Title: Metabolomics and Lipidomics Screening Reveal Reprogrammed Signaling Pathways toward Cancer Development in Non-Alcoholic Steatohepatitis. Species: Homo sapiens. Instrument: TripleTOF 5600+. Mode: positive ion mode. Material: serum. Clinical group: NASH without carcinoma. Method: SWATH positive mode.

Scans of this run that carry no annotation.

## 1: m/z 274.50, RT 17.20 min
M/Z  Rel. Int.
223.131  999
149.022  900
265.142  205
224.135  198
135.042  106
150.026  106
256.297  93
167.070  65
153.053  61
205.083  56
266.144  56
197.116  37
121.026  37
237.150  35

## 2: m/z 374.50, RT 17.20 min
M/Z  Rel. Int.
149.022  999
365.289  733
85.028  628
354.286  573
371.230  505
355.067  344
129.056  340
353.223  335
333.243  324
331.230  322
351.197  316
175.134  316
358.301  310
133.090  308

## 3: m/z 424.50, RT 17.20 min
M/Z  Rel. Int.
408.322  999
422.330  674
421.314  513
403.249  502
409.274  469
341.026  429
420.233  428
395.278  424
410.314  424
409.186  350
403.316  347
361.289  344
397.312  318
393.238  306

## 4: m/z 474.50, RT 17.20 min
M/Z  Rel. Int.
184.072  999
185.076  166
124.999  53
313.272  33
186.076  28
86.096  26

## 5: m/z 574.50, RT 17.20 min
M/Z  Rel. Int.
558.299  999
559.300  375
496.340  274
184.075  243
499.220  198
568.338  179
560.303  156
569.341  155
566.318  151
313.278  148
555.286  143
227.201  143
104.107  105
520.335  103

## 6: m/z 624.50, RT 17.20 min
M/Z  Rel. Int.
616.176  999
617.178  418
534.292  258
610.177  198
618.171  135
355.067  125
611.180  106
557.162  95
614.183  81
227.199  76
612.178  71
613.178  54
535.297  52
475.220  49

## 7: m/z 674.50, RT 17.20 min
M/Z  Rel. Int.
616.178  999
617.182  456
534.297  402
661.289  400
227.200  392
654.133  326
662.290  268
475.227  146
655.140  114
535.299  110
618.186  109
610.140  106
429.093  99
653.434  99

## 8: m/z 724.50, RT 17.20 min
M/Z  Rel. Int.
534.299  999
227.199  946
719.463  552
719.971  497
655.134  385
616.173  373
184.073  352
720.466  339
711.445  311
701.269  272
710.945  200
656.145  198
475.224  181
535.297  174

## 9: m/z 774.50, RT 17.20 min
M/Z  Rel. Int.
758.571  999
184.073  640
759.568  526
760.575  395
534.296  269
227.200  138
518.324  133
761.588  112
763.496  93
762.430  84
535.298  77
758.219  74
616.175  71
763.995  70

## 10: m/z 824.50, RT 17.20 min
M/Z  Rel. Int.
534.294  999
518.322  522
808.500  449
535.305  340
822.530  240
519.330  176
809.505  150
820.527  140
475.230  131
616.171  126
809.590  118
821.516  111
811.615  110
810.602  107

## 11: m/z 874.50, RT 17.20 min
M/Z  Rel. Int.
534.294  999
535.298  408
518.320  404
616.170  237
867.454  148
850.577  139
475.213  116
558.292  110
852.567  109
854.419  105
857.482  93
862.526  86
860.527  86
862.431  82

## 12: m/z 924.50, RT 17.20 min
M/Z  Rel. Int.
534.300  999
535.297  287
518.322  194
536.296  121
616.180  104
918.645  98
910.514  91
910.322  90
917.512  88
914.226  84
304.302  83
519.337  82
921.439  77
918.206  77

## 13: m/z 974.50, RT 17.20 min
M/Z  Rel. Int.
534.295  999
535.298  382
518.319  347
496.340  190
558.293  160
965.544  136
956.155  123
616.176  111
582.298  99
475.209  93
519.315  86
959.589  82
972.787  79
546.518  79

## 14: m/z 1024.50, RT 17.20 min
M/Z  Rel. Int.
534.292  999
535.299  373
518.315  355
1014.657  241
1013.656  231
1015.666  190
1016.669  151
558.290  139
616.176  113
475.223  112
536.294  103
496.337  97
519.323  94
1011.596  92

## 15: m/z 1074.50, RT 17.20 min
M/Z  Rel. Int.
534.294  999
535.302  226
518.315  192
1070.662  140
519.330  126
558.287  122
1068.672  118
475.224  109
1053.607  105
1054.572  98
1055.626  97
536.299  96
1062.608  94
1055.310  81

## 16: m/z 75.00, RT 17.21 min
M/Z  Rel. Int.
59.049  999
53.003  177
60.049  110
69.046  106
61.029  84
72.043  65
60.082  55
70.064  51
51.023  47
53.038  34
56.050  23
50.015  21

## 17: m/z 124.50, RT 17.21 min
M/Z  Rel. Int.
118.087  999
58.065  785
59.050  268
65.039  242
59.072  184
77.037  172
91.054  140
108.080  138
122.092  117
72.081  113
79.054  108
120.080  101
93.061  95
114.091  85

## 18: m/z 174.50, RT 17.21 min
M/Z  Rel. Int.
158.156  999
149.026  572
135.046  462
170.098  340
162.108  244
163.041  240
133.066  191
135.099  178
158.096  161
107.051  154
89.059  148
102.091  137
107.083  126
141.071  124

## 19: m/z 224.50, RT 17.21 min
M/Z  Rel. Int.
149.022  999
205.158  958
165.127  751
93.067  381
220.179  345
165.053  337
177.050  337
145.101  333
219.169  313
91.052  291
222.113  284
159.063  272
73.063  258
57.069  242

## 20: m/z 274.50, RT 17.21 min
M/Z  Rel. Int.
223.132  999
149.022  842
265.143  224
224.136  183
150.024  119
135.042  98
167.068  87
256.300  71
266.148  63
153.053  56
205.084  54
121.026  46
57.069  40
197.118  40

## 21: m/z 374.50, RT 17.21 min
M/Z  Rel. Int.
149.022  999
365.286  573
355.072  564
363.166  552
85.029  449
371.098  381
129.055  368
133.095  335
351.197  317
359.220  311
249.108  290
267.000  284
355.252  282
163.147  278

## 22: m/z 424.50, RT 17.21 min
M/Z  Rel. Int.
408.321  999
422.324  868
409.320  451
147.074  390
413.274  365
410.300  330
295.110  316
415.329  314
407.317  309
406.277  293
398.318  282
369.267  278
411.232  269
422.263  257

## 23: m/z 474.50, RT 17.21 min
M/Z  Rel. Int.
184.071  999
185.075  153
124.998  46
313.274  31
86.095  28
186.076  26

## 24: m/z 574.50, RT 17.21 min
M/Z  Rel. Int.
558.296  999
559.300  334
499.224  219
560.297  193
568.331  190
496.337  184
184.073  159
227.200  148
313.277  135
566.319  133
523.222  110
570.360  107
561.284  95
518.326  92

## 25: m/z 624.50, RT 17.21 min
M/Z  Rel. Int.
616.178  999
617.183  375
534.299  237
610.187  195
614.177  140
557.160  136
355.070  123
618.181  116
227.200  106
611.187  103
535.291  71
475.224  62
612.180  59
615.188  56

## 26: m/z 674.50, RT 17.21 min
M/Z  Rel. Int.
616.178  999
661.288  510
617.178  404
534.300  383
227.201  329
654.139  288
662.288  200
653.427  108
535.301  106
610.145  101
638.159  99
618.180  97
666.925  94
672.151  89

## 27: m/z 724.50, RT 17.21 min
M/Z  Rel. Int.
534.300  999
227.200  927
719.481  804
719.970  515
655.148  459
711.464  393
184.074  333
701.562  311
518.315  261
701.141  259
656.138  237
701.429  224
710.413  213
722.435  207

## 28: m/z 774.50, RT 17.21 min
M/Z  Rel. Int.
758.576  999
759.580  572
184.075  493
760.585  303
534.295  275
518.327  149
763.503  131
227.202  121
761.591  115
737.449  87
616.175  78
764.006  71
762.607  58
759.238  54

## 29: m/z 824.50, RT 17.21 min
M/Z  Rel. Int.
534.301  999
518.326  626
808.500  469
535.298  353
809.528  298
807.538  208
519.328  196
810.593  194
808.014  194
822.533  184
820.519  178
816.479  165
806.581  141
475.224  124

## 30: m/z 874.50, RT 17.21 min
M/Z  Rel. Int.
534.298  999
518.323  312
535.294  283
865.565  187
536.307  180
866.455  168
616.172  167
853.363  130
475.217  122
858.439  111
851.522  107
558.298  105
519.332  93
617.178  85
